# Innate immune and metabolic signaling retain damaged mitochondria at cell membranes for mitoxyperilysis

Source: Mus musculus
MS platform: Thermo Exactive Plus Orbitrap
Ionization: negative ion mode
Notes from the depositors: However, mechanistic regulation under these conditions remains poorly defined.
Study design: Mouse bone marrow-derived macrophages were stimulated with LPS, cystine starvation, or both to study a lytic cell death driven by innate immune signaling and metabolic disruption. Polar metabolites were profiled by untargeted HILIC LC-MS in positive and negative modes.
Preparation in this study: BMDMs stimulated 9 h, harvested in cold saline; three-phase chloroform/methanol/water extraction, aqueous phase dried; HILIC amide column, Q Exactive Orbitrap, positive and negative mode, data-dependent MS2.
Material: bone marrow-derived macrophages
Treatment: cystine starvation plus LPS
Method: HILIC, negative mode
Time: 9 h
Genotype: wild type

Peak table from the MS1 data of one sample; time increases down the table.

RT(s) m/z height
500 231.1234 1.0e5
500 462.3175 1.0e5
500 243.0271 4.9e4
500 211.0974 3.6e4
500 256.0592 2.9e4
502 449.1734 6.3e5
502 370.2785 2.4e5
502 571.1659 6.8e4
502 79.9570 6.0e4
502 243.0458 4.8e4
502 182.0458 4.6e4
502 367.2438 4.0e4
502 441.1982 4.0e4
502 248.0343 3.4e4
502 407.2583 3.2e4
505 405.2217 9.1e4
505 356.2627 7.1e4
505 123.0120 5.9e4
505 195.0661 3.8e4
505 412.3254 2.7e4
507 317.0600 2.6e5
507 359.0779 1.3e5
507 391.2059 8.3e4
507 342.2470 5.0e4
507 215.0327 4.1e4
507 151.0764 3.2e4
510 406.2550 1.6e5
510 333.0568 1.5e5
510 217.1079 1.2e5
510 153.0324 1.0e5
510 293.0543 7.9e4
510 127.0400 7.5e4
510 408.2521 5.7e4
510 279.0039 5.6e4
510 315.1809 5.0e4
510 328.2315 4.9e4
510 155.0295 4.7e4
510 199.0069 4.1e4
510 392.2393 3.9e4
510 159.1026 3.8e4
510 314.2155 3.5e4
510 398.3097 3.3e4
510 434.2864 3.0e4
510 378.2238 3.0e4
510 129.9943 2.8e4
510 305.0818 2.7e4
512 119.9470 7.0e5
512 156.0489 4.5e5
512 336.0515 1.3e5
512 200.0385 1.2e5
512 180.0336 9.8e4
512 277.0068 8.0e4
512 300.2001 6.2e4
512 335.0532 3.9e4
512 696.4652 3.5e4
512 112.0152 3.1e4
512 425.1032 2.9e4
515 286.1842 8.8e4
515 152.9394 6.6e4
515 150.0421 5.6e4
515 465.1682 5.1e4
515 154.0332 3.3e4
515 186.0770 3.0e4
517 125.0244 3.1e5
517 242.1759 1.1e5
517 173.1182 7.6e4
517 163.0402 5.1e4
517 349.1591 3.5e4
517 742.5410 3.3e4
517 322.1612 3.0e4
520 319.0757 5.6e5
520 317.0600 2.0e5
520 145.0870 1.3e5
520 241.0303 1.2e5
520 327.0670 5.3e4
520 96.9765 4.7e4
520 145.0505 3.1e4
520 154.9364 2.6e4
522 300.0392 2.1e5
522 272.1686 9.1e4
522 137.9866 6.3e4
522 192.0336 5.5e4
522 171.8320 3.1e4
522 185.0455 3.0e4
522 229.1079 2.9e4
524 258.1530 2.8e5
524 79.9570 7.3e4
524 294.1297 5.5e4
524 261.0070 3.8e4
524 716.5261 3.3e4
527 301.1654 2.3e5
527 286.0523 2.9e4
529 284.0553 8.9e4
532 844.6483 1.6e5
532 846.6654 5.4e4
532 87.9725 4.2e4
532 541.1014 2.9e4
534 70.9457 2.2e5
534 818.6313 1.9e5
534 72.9427 1.6e5
534 790.6001 6.4e4
534 816.6153 6.3e4
534 140.9758 6.2e4
534 124.9913 5.4e4
534 142.9729 5.3e4
534 153.0920 2.9e4
537 103.0400 2.0e5
537 762.5699 1.0e5
537 197.0818 4.9e4
537 89.9695 3.4e4
537 74.9398 2.7e4
539 479.1474 1.4e5
539 162.0230 6.7e4
539 245.1028 5.8e4
539 280.1139 4.8e4
539 190.0178 3.5e4
542 244.1373 2.1e5
542 228.0431 1.3e5
542 237.0913 1.2e5
542 74.0244 1.1e5
542 220.0647 8.8e4
542 145.0505 5.2e4
542 175.0976 3.5e4
542 761.5564 3.5e4
542 230.1217 2.9e4
544 165.0557 3.1e5
544 278.0626 1.3e5
544 118.9269 8.4e4
544 125.0356 3.6e4
544 234.1578 2.7e4
546 131.0713 5.4e5
546 202.0276 4.7e5
546 172.9913 2.2e5
549 99.9257 3.9e4
549 142.0331 3.7e4
551 197.8079 4.0e5
551 321.0912 3.3e5
551 195.8107 3.0e5
551 136.0403 1.2e5
551 74.0059 6.5e4
551 288.0720 5.8e4
551 271.0406 5.7e4
551 357.0678 5.5e4
551 295.0503 3.4e4
551 273.0563 3.0e4
551 227.0923 2.9e4
551 171.0411 2.7e4
554 201.1131 2.7e5
554 396.0869 2.6e5
554 204.0245 1.4e5
554 171.0597 1.2e5
554 193.0484 1.1e5
554 158.0611 6.4e4
554 418.0687 6.1e4
554 117.0345 5.9e4
554 214.8363 5.4e4
554 275.1033 4.6e4
554 196.0284 4.1e4
554 248.9972 3.9e4
554 156.8778 3.7e4
554 373.0604 3.7e4
554 175.0611 3.6e4
554 128.9993 3.5e4
554 317.0599 3.5e4
554 433.0163 3.4e4
554 297.1526 3.1e4
556 210.8422 5.3e5
556 391.0498 4.2e5
556 158.0458 2.6e5
556 212.8392 2.4e5
556 486.1830 2.2e5
556 199.8048 1.8e5
556 157.0505 9.3e4
556 193.0462 4.2e4
556 286.7717 4.1e4
556 201.0881 3.5e4
556 405.2049 3.5e4
556 282.7774 3.4e4
556 357.0776 3.3e4
556 346.1174 3.0e4
556 740.5021 3.0e4
558 293.0962 5.3e5
558 309.0913 5.3e5
558 208.8451 3.6e5
558 72.9427 1.7e5
558 345.0683 5.5e4
558 89.9695 4.0e4
558 74.9398 3.8e4
558 175.0012 3.7e4
558 332.7507 3.7e4
558 794.5503 3.6e4
558 216.1062 3.2e4
558 347.0901 3.0e4
561 70.9457 2.5e5
561 108.9019 9.9e4
561 142.9728 8.6e4
561 140.9758 6.9e4
561 110.8990 6.1e4
561 87.9725 5.8e4
561 195.9761 4.3e4
